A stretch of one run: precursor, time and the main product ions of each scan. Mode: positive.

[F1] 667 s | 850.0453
ProductMz	Relative intensity
184.0707	63
204.0911	40
319.9329	53
583.9683	48
675.9900	72
693.9909	53
807.9266	60
807.9995	999
809.0002	146
850.0500	272

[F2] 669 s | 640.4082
ProductMz	Relative intensity
87.0434	42
145.0840	37
258.1625	22
287.6969	29
617.4111	70
617.9210	27
618.4351	39
637.9329	131
638.4314	204
640.4116	999

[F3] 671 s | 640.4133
ProductMz	Relative intensity
87.0459	116
137.0077	69
194.1035	55
222.1520	46
229.1438	48
231.9598	67
363.6749	49
613.9666	48
637.9440	76
640.4047	999

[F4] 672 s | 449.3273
ProductMz	Relative intensity
162.1357	155
175.1516	108
183.0518	131
186.8350	127
260.9370	150
267.1002	113
337.2673	117
443.0905	117
447.2810	272
449.3238	999

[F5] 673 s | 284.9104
ProductMz	Relative intensity
235.8924	593
237.2300	479
243.1371	603
256.8941	520
261.8967	572
263.8978	603
279.9009	447
279.9245	531
281.9051	416
283.2648	999

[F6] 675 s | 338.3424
ProductMz	Relative intensity
97.0952	107
100.0764	161
121.1030	174
128.1075	107
184.8877	107
224.1689	111
242.8533	141
264.2712	235
303.3162	168
338.3435	999

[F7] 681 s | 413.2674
ProductMz	Relative intensity
109.0999	501
127.1077	157
235.2366	92
249.2624	97
261.9023	100
267.2634	100
305.8255	108
400.2845	97
411.3908	89
413.2678	999

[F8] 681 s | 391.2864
ProductMz	Relative intensity
82.9447	120
105.1332	118
109.1017	142
113.1349	82
149.0222	999
150.0255	176
168.0392	171
279.1194	113
316.9429	77
389.2572	180

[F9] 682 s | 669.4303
ProductMz	Relative intensity
87.0456	48
203.1308	24
215.1302	32
616.4114	25
646.4484	26
646.9370	42
661.7852	27
666.9559	209
667.4593	155
669.4325	999

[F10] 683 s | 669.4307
ProductMz	Relative intensity
81.0318	26
87.0434	59
184.0748	33
227.1284	29
592.3893	41
646.4292	42
666.9495	184
667.4584	132
667.7900	27
669.4328	999

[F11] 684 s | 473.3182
ProductMz	Relative intensity
162.9071	88
249.0654	397
250.0710	205
294.2207	73
305.1300	418
361.1917	999
362.2017	157
417.2531	443
471.3310	378
473.3174	857

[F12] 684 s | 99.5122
ProductMz	Relative intensity
74.9367	99
88.0034	85
96.0119	137
97.0092	999

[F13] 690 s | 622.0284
ProductMz	Relative intensity
140.0717	54
183.9529	56
291.9470	58
393.9719	82
539.9939	80
573.3594	50
601.3209	49
619.3629	116
620.3713	50
622.0286	999

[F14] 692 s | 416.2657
ProductMz	Relative intensity
387.2697	154
394.7561	160
395.7555	999
396.2481	589
396.7519	386
397.2614	447
404.7558	739
405.2624	323
405.7483	278
406.7567	163

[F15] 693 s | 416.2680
ProductMz	Relative intensity
395.7532	999
396.2591	632
396.7537	267
397.2562	285
398.2470	143
404.7581	624
405.2281	181
405.2603	445
405.7599	323
406.2630	233

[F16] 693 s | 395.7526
ProductMz	Relative intensity
85.0341	250
97.0270	258
140.9895	312
162.0090	242
198.0131	250
243.0869	273
323.7439	250
342.2275	250
358.2414	320
395.7537	999

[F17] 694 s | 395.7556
ProductMz	Relative intensity
85.0296	353
109.0274	219
160.0068	174
184.0760	224
244.2725	134
284.1589	154
388.2412	139
393.2854	298
394.2514	159
395.7529	999

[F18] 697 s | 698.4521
ProductMz	Relative intensity
87.0450	84
124.9988	62
184.0737	717
185.0778	37
229.1406	37
675.4506	39
675.9639	30
695.9763	326
696.4760	92
698.4505	999

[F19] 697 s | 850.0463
ProductMz	Relative intensity
184.0763	103
318.9840	46
319.9275	40
543.9641	42
675.9852	80
808.0029	999
808.9985	86
850.0472	399

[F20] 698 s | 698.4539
ProductMz	Relative intensity
124.9993	32
184.0741	792
185.0770	60
203.1268	63
675.4415	43
675.9435	60
695.9754	174
696.4797	163
696.9190	32
698.4504	999

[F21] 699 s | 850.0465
ProductMz	Relative intensity
184.0751	330
185.0793	51
357.9605	46
543.9648	52
563.4961	44
675.9854	144
807.9112	75
808.0006	999
809.0051	224
850.0561	430

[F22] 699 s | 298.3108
ProductMz	Relative intensity
145.0652	52
151.9229	63
182.9446	61
211.2069	52
233.8981	174
234.8992	74
246.9097	54
256.9147	86
265.2539	133
298.3080	999

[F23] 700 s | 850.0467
ProductMz	Relative intensity
184.0733	429
185.0734	48
389.8460	48
471.9541	50
543.9709	90
675.9742	84
807.8676	66
807.9999	999
809.0059	268
850.0382	285

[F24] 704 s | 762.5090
ProductMz	Relative intensity
117.0927	102
184.0741	519
291.2189	111
337.2731	239
338.2794	185
621.4910	999
622.4907	384
759.4791	102
760.5773	151
762.5130	529

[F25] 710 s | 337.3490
ProductMz	Relative intensity
81.0676	134
180.9202	105
182.9190	101
199.1062	101
206.8910	130
249.1777	101
272.8336	113
299.3110	109
335.1943	109
337.3478	999

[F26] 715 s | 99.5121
ProductMz	Relative intensity
78.9988	222
80.4058	55
89.5065	155
96.0155	123
97.0093	999
99.5151	210

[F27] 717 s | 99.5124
ProductMz	Relative intensity
74.9971	164
76.9268	164
88.0043	705
92.9483	246
97.0104	999
98.0080	205

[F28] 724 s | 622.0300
ProductMz	Relative intensity
104.1091	30
247.9364	45
263.9461	53
313.2019	31
343.2607	35
456.0067	31
619.3583	142
619.4068	45
620.3787	68
622.0313	999

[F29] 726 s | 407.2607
ProductMz	Relative intensity
386.7456	588
387.2485	332
387.7517	372
388.2424	238
395.7505	999
396.2515	122
396.7505	390
397.2508	131
405.1736	119
407.2653	301

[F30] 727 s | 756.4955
ProductMz	Relative intensity
81.0313	32
87.0393	40
184.0755	71
704.4568	28
711.9501	32
733.4825	39
733.9942	95
754.0150	178
754.5200	160
756.4933	999

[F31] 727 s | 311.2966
ProductMz	Relative intensity
111.0782	882
115.0727	549
163.1512	666
194.9207	549
247.2430	999
257.9147	549
265.2509	833
309.1302	733
309.1801	500
311.2953	782

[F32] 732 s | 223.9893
ProductMz	Relative intensity
138.9742	101
141.0846	89
141.9437	175
143.9600	101
155.9769	206
166.1482	109
179.9760	109
182.9605	140
200.9756	999
202.9617	97

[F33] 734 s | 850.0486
ProductMz	Relative intensity
184.0767	108
245.9375	110
319.9307	96
807.9194	83
807.9992	999
808.9947	212
845.5898	215
846.0882	369
846.5947	205
850.0461	413

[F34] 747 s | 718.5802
ProductMz	Relative intensity
184.0285	45
184.0740	999
185.0780	60
284.2953	94
538.5299	120
539.5365	57
556.5306	147
574.4862	90
578.5563	41
715.5052	46

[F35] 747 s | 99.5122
ProductMz	Relative intensity
74.9393	404
83.0838	228
83.9964	184
88.0048	448
88.9938	206
97.0086	999
98.0009	198

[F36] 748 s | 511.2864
ProductMz	Relative intensity
87.0414	55
135.0001	52
142.9393	999
177.1002	50
188.9271	75
196.9521	46
258.1511	57
268.2224	47
394.0464	52
508.5475	52

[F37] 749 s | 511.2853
ProductMz	Relative intensity
85.0981	66
142.9378	999
143.1604	66
181.1656	78
288.3007	85
453.3448	68
468.1929	76
508.4871	68
509.3227	116
511.2910	199

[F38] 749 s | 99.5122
ProductMz	Relative intensity
79.0003	181
83.0873	166
88.0022	64
97.0104	999
98.0075	358

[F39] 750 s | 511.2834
ProductMz	Relative intensity
80.9444	61
82.9461	57
142.9384	999
160.9493	71
184.8913	49
485.7640	61
490.1695	61
493.2643	57
493.3881	51
511.2888	270

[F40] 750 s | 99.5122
ProductMz	Relative intensity
74.9381	90
88.0054	539
88.1136	136
89.0014	84
97.0093	999

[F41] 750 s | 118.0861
ProductMz	Relative intensity
112.9523	31
118.0856	999

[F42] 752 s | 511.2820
ProductMz	Relative intensity
115.9639	73
135.1183	73
142.9377	999
143.9370	107
160.9519	114
215.8316	64
217.9668	91
469.2626	75
508.5653	84
511.2893	254

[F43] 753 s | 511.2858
ProductMz	Relative intensity
117.9383	80
142.9386	999
147.1175	105
160.9477	116
221.1378	116
284.1867	80
449.7483	94
509.3260	110
509.5115	88
511.2841	278

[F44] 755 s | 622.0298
ProductMz	Relative intensity
90.9763	49
292.9327	69
331.9541	85
393.9650	48
475.9939	47
540.0096	90
558.0152	50
619.3677	232
620.3693	142
622.0282	999

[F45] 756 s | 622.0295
ProductMz	Relative intensity
331.9498	40
413.9736	52
477.9940	38
540.0057	79
558.0134	41
573.3585	53
619.3690	180
620.3685	78
620.4265	44
622.0300	999

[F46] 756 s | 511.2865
ProductMz	Relative intensity
90.9786	68
142.9391	999
144.9374	195
160.9540	83
221.2016	78
222.9827	83
337.8166	81
460.4649	75
469.6510	78
511.2863	312

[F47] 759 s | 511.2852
ProductMz	Relative intensity
142.9399	999
147.1096	97
167.1042	71
184.8846	105
266.8763	91
309.2723	74
434.3068	74
440.7176	94
474.3779	77
511.2856	182

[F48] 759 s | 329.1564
ProductMz	Relative intensity
90.9744	87
145.9046	90
235.8952	93
251.9062	116
263.8942	511
280.9207	104
281.9062	339
284.8164	144
286.9053	110
329.1584	999

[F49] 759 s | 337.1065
ProductMz	Relative intensity
103.0742	110
109.0988	110
151.9881	106
182.1462	140
280.8996	133
302.1843	95
318.2520	87
332.7396	103
335.2462	129
337.1031	999

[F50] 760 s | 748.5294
ProductMz	Relative intensity
361.2742	721
362.2798	227
388.2605	430
389.2656	184
584.5646	365
607.5071	416
608.5162	182
744.8530	195
745.1646	178
748.5280	999

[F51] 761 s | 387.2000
ProductMz	Relative intensity
80.9478	192
177.0180	121
183.0403	163
284.8186	184
354.7891	134
363.8087	163
376.9981	121
385.2380	364
385.2936	289
387.1991	999

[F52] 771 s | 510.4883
ProductMz	Relative intensity
142.9380	232
236.2366	310
237.2391	88
252.2699	160
264.2679	999
265.2692	81
282.2820	241
474.4680	126
492.4794	683
493.4799	245

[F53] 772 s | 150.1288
ProductMz	Relative intensity
108.0538	72
109.0740	58
122.9633	93
133.9298	130
135.1017	168
139.9692	69
150.1273	999

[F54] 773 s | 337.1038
ProductMz	Relative intensity
82.9446	97
111.1116	128
127.0560	113
135.0449	89
184.2089	97
233.8969	117
276.8734	128
282.1076	132
309.8611	97
337.1048	999

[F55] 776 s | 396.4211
ProductMz	Relative intensity
173.1714	18
201.2019	18
243.2920	21
284.3055	22
353.2299	20
373.8326	36
374.2405	23
394.3366	29
394.3992	25
396.4200	999

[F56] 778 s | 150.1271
ProductMz	Relative intensity
126.0569	75
132.1000	78
135.1136	82
150.1273	999

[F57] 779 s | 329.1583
ProductMz	Relative intensity
162.9081	551
212.8801	250
230.8912	226
245.8820	193
262.9009	523
263.8916	434
281.9034	792
286.9042	184
327.1101	212
329.1631	999

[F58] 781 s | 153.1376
ProductMz	Relative intensity
100.0104	81
109.9327	39
110.0932	78
133.9294	72
153.1376	999

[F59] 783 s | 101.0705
ProductMz	Relative intensity
79.9861	45
97.9776	61
98.0064	104
101.0714	999

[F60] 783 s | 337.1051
ProductMz	Relative intensity
85.0673	182
104.0071	145
140.9054	112
195.1263	140
235.1283	159
237.2261	159
243.2181	173
248.0423	126
250.2611	135
337.1060	999

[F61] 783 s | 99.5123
ProductMz	Relative intensity
88.0064	537
89.0052	294
97.0098	999
98.0084	168

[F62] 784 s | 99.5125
ProductMz	Relative intensity
79.0009	166
88.0011	466
97.0077	999

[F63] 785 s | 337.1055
ProductMz	Relative intensity
167.0642	83
178.1098	155
200.8543	79
208.9128	73
257.0909	96
292.1969	69
318.0677	99
335.1454	103
335.2153	73
337.1049	999

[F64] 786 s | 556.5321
ProductMz	Relative intensity
252.2648	127
264.2678	678
265.2566	113
282.2804	213
300.2904	164
536.5053	268
537.5103	154
538.5182	296
539.5171	155
556.5342	999

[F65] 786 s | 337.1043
ProductMz	Relative intensity
121.1029	136
136.0551	104
179.1334	93
212.1750	93
248.1447	93
278.8938	132
282.1378	90
331.8982	97
335.2173	254
337.1055	999

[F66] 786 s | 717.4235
ProductMz	Relative intensity
87.0444	81
184.0705	137
193.1527	68
364.1840	50
441.2202	133
497.2811	777
498.2850	187
499.2789	64
578.5115	50
717.4282	999

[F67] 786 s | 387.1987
ProductMz	Relative intensity
82.9431	82
166.0371	117
166.1655	85
222.8495	75
232.9816	82
259.1301	78
325.9720	82
385.2499	235
385.2899	469
387.2010	999

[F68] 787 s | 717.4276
ProductMz	Relative intensity
87.0434	119
184.0750	89
284.7089	65
441.2151	88
482.2617	46
497.2184	67
497.2780	742
498.2854	237
499.2856	55
717.4241	999

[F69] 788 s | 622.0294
ProductMz	Relative intensity
79.0706	31
117.0932	66
395.2113	31
455.9876	35
477.9888	49
540.0019	72
558.0079	59
619.3606	249
620.3707	139
622.0263	999

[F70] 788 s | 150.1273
ProductMz	Relative intensity
91.0537	41
98.0196	64
109.0738	91
123.9695	58
128.9637	68
135.1062	139
150.1257	999

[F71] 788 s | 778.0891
ProductMz	Relative intensity
87.0443	89
157.1232	237
184.0737	467
185.0745	178
449.9567	90
693.9934	999
736.0391	314
774.5338	112
776.5193	101
778.0921	190

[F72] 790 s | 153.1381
ProductMz	Relative intensity
83.0607	110
97.0992	105
107.0620	133
112.1062	142
112.9088	101
133.9234	133
135.9310	119
153.1404	999

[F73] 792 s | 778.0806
ProductMz	Relative intensity
87.0461	139
157.1203	194
177.1090	153
184.0717	691
635.4609	183
693.9875	999
694.9929	131
736.0299	254
775.5340	156
778.0867	317

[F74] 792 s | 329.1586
ProductMz	Relative intensity
190.9097	147
233.9051	100
244.0939	100
263.8882	272
269.0031	97
281.8972	215
287.2689	118
298.8483	132
327.3752	100
329.1579	999

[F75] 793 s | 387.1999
ProductMz	Relative intensity
80.9501	233
172.9780	71
184.8896	71
189.0059	77
341.1916	159
341.9729	82
349.0020	80
385.2536	374
385.2959	374
387.1995	999

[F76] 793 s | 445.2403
ProductMz	Relative intensity
168.0546	128
191.9084	98
321.9079	105
323.1860	116
336.0569	158
427.3603	109
443.2478	135
443.2910	342
443.3167	304
445.2379	999

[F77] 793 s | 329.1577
ProductMz	Relative intensity
162.9054	169
240.8486	151
246.8771	118
263.8881	287
265.8837	169
280.9116	151
281.8984	257
284.8132	165
327.2545	143
329.1578	999

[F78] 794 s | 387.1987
ProductMz	Relative intensity
80.9331	65
123.9622	45
135.9692	60
158.9314	51
209.1522	49
385.1451	45
385.2043	63
385.2513	330
385.2989	119
387.2003	999

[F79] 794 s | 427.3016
ProductMz	Relative intensity
85.1002	88
248.1195	67
281.1527	90
346.8310	72
358.1870	67
373.0805	70
407.2558	80
425.3119	77
425.4853	64
427.3042	999

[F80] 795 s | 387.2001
ProductMz	Relative intensity
149.0218	54
181.9771	58
285.8060	58
318.9628	67
340.7781	56
344.2527	67
385.2246	235
385.2587	293
385.2946	179
387.2011	999

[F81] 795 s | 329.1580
ProductMz	Relative intensity
158.9699	94
195.1135	131
230.8877	134
263.8910	208
265.8876	171
281.8977	361
282.9071	100
283.1402	122
327.3803	108
329.1567	999

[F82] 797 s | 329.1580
ProductMz	Relative intensity
217.8775	999
245.8677	879
263.9066	659
264.8974	599
265.8857	979
281.9098	779
283.1548	779
284.8134	739
285.2601	639
327.3145	639

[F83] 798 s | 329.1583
ProductMz	Relative intensity
162.9139	113
235.8969	246
253.9023	97
262.8979	140
263.8299	92
263.8931	205
264.8916	84
265.8875	105
281.8979	186
329.1572	999

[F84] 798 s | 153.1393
ProductMz	Relative intensity
111.0879	66
133.9235	60
153.1384	999

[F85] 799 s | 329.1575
ProductMz	Relative intensity
80.9461	157
81.0698	109
160.9240	106
235.8950	266
245.8724	142
263.8852	171
281.9015	266
283.1552	117
309.3160	109
329.1558	999

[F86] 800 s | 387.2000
ProductMz	Relative intensity
153.9345	77
162.9046	60
290.3314	80
341.1945	92
343.0573	82
354.2171	62
385.1787	109
385.2180	104
385.2614	408
387.2010	999

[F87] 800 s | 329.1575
ProductMz	Relative intensity
116.9708	77
162.9073	90
231.8920	104
239.8902	120
263.8885	321
280.9080	82
281.8969	207
282.9175	109
287.9096	109
329.1618	999

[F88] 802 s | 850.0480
ProductMz	Relative intensity
142.9445	56
563.9682	50
662.4890	57
675.9785	112
693.9932	53
784.4954	60
792.4917	129
808.0023	999
809.0066	210
850.0542	325

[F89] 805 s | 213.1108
ProductMz	Relative intensity
107.0643	39
130.0917	78
157.0865	71
170.1934	202
170.9359	85
200.0915	50
210.0854	106
213.1107	999

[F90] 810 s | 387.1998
ProductMz	Relative intensity
97.0957	58
117.9621	67
135.1074	51
201.0875	62
216.9251	57
283.1044	51
342.1993	67
385.2505	183
385.2990	190
387.1992	999

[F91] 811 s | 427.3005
ProductMz	Relative intensity
90.9800	91
119.0332	51
258.9112	56
340.9544	46
384.0207	43
424.4509	91
425.1321	63
425.2125	80
425.2894	60
427.2998	999

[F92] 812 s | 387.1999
ProductMz	Relative intensity
114.0125	81
172.0096	63
341.1938	162
343.8696	70
343.9649	98
360.0727	92
384.7253	66
385.2532	474
385.2939	87
387.1989	999

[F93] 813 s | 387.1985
ProductMz	Relative intensity
80.9452	147
132.1660	85
220.0695	93
270.1805	89
341.1864	105
342.2137	128
384.8218	93
385.2599	999
385.2982	507
387.1979	972

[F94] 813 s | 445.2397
ProductMz	Relative intensity
80.9459	71
179.0826	77
184.8871	54
228.9005	69
283.1065	58
306.8804	62
399.2354	54
443.1317	89
443.3353	308
445.2424	999

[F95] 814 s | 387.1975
ProductMz	Relative intensity
96.9218	53
174.8713	58
181.8668	70
258.7119	53
341.1947	130
342.7707	46
385.2145	65
385.2528	281
385.2926	267
387.2009	999

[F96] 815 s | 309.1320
ProductMz	Relative intensity
79.0573	123
82.9426	81
83.0823	87
90.9765	145
140.9637	78
162.9053	84
181.1043	97
185.8606	84
205.1209	103
309.1315	999

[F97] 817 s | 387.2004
ProductMz	Relative intensity
149.0243	56
151.9843	43
209.1899	43
311.1401	54
320.9108	47
323.6735	60
385.1237	84
385.2575	282
385.3302	49
387.1979	999

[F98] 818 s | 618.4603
ProductMz	Relative intensity
80.9462	207
475.9990	65
560.5040	999
561.5010	263
562.5032	51
573.3557	55
615.4962	47
615.5898	165
616.5859	114
618.4616	500

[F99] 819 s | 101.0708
ProductMz	Relative intensity
83.0838	44
101.0705	999

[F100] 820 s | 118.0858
ProductMz	Relative intensity
112.9533	49
118.0860	999

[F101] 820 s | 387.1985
ProductMz	Relative intensity
121.0996	55
157.9899	47
190.9012	45
214.9556	77
299.1375	68
332.9795	55
341.1876	81
373.2096	45
385.2574	559
387.1982	999

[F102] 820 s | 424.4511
ProductMz	Relative intensity
90.9745	25
190.9680	15
200.2024	25
223.0688	15
228.2390	13
256.2608	28
386.9282	13
409.9773	14
422.2275	16
424.4514	999

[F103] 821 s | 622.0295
ProductMz	Relative intensity
80.9448	127
82.9421	81
393.9731	76
560.5004	460
561.4998	179
619.3704	698
619.4655	115
620.3639	267
620.4678	103
622.0264	999

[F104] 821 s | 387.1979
ProductMz	Relative intensity
80.9489	107
147.0571	71
283.1530	76
317.3818	86
341.1964	94
357.9207	74
383.9642	71
385.2593	748
385.2943	193
387.1969	999

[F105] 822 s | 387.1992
ProductMz	Relative intensity
82.9469	59
216.9196	136
218.9201	73
222.8327	59
317.9314	70
339.3411	86
341.2008	180
342.2062	136
385.2546	447
387.2018	999

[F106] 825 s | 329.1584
ProductMz	Relative intensity
80.9449	138
117.9605	100
158.9632	267
229.1478	122
241.0574	96
263.8918	196
281.8994	164
284.9221	106
327.1840	125
329.1586	999

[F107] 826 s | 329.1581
ProductMz	Relative intensity
90.9756	124
105.0412	84
136.9889	74
263.8906	304
265.9014	107
281.8943	89
286.9135	119
304.9361	86
327.2681	101
329.1570	999

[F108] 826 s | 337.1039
ProductMz	Relative intensity
129.1407	125
137.1364	165
206.0132	175
231.9335	130
235.1597	155
261.1534	200
311.1369	165
319.2804	140
335.2265	145
337.1055	999

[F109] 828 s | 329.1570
ProductMz	Relative intensity
135.0041	150
181.0493	109
221.8729	106
235.8923	125
245.8682	122
253.9045	144
263.8911	381
281.9033	230
283.1587	227
329.1546	999

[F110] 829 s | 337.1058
ProductMz	Relative intensity
80.9478	341
113.0587	109
125.9797	123
151.1462	99
182.8936	128
252.1596	133
278.2411	133
283.0176	109
334.9633	99
337.1010	999

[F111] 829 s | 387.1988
ProductMz	Relative intensity
80.9469	187
84.0917	63
153.0651	71
262.9309	69
333.1549	69
341.1931	82
385.1363	67
385.2119	95
385.2575	442
387.2007	999

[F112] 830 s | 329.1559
ProductMz	Relative intensity
90.9759	168
149.1002	91
158.9611	95
191.9117	91
230.8666	98
242.8699	126
245.8612	154
263.8820	105
284.8160	126
329.1554	999

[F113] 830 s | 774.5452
ProductMz	Relative intensity
175.1353	142
385.2723	656
390.2783	387
633.5378	244
727.4701	163
728.4661	147
770.5115	267
771.5199	518
772.5089	280
774.5450	999

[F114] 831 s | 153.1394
ProductMz	Relative intensity
98.0986	77
125.1049	41
153.1391	999

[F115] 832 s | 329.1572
ProductMz	Relative intensity
90.9791	129
118.9672	106
136.0100	84
173.0107	82
263.8887	183
279.9724	74
280.8989	79
281.8985	119
283.9051	74
329.1607	999

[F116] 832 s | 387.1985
ProductMz	Relative intensity
80.9471	105
107.9738	80
162.9057	69
216.9276	125
322.9812	67
341.1841	96
385.1877	96
385.2567	532
385.2883	183
387.1952	999

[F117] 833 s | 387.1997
ProductMz	Relative intensity
216.9250	71
239.0550	57
262.2253	52
324.2095	55
339.3441	74
343.8478	62
369.1992	55
385.2559	571
385.2918	161
387.1964	999

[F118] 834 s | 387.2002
ProductMz	Relative intensity
216.9012	56
218.9264	60
289.8935	64
341.1947	127
348.2208	52
383.9097	84
385.2280	168
385.2579	623
385.2913	226
387.1985	999

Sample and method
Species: Mus musculus
Mass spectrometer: Bruker impact HD (Q-TOF)
Preparation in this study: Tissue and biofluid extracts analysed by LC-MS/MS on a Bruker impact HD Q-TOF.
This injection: treatment: saline (vehicle control); time: embryonic day 17.5; material: maternal small intestine
Dataset: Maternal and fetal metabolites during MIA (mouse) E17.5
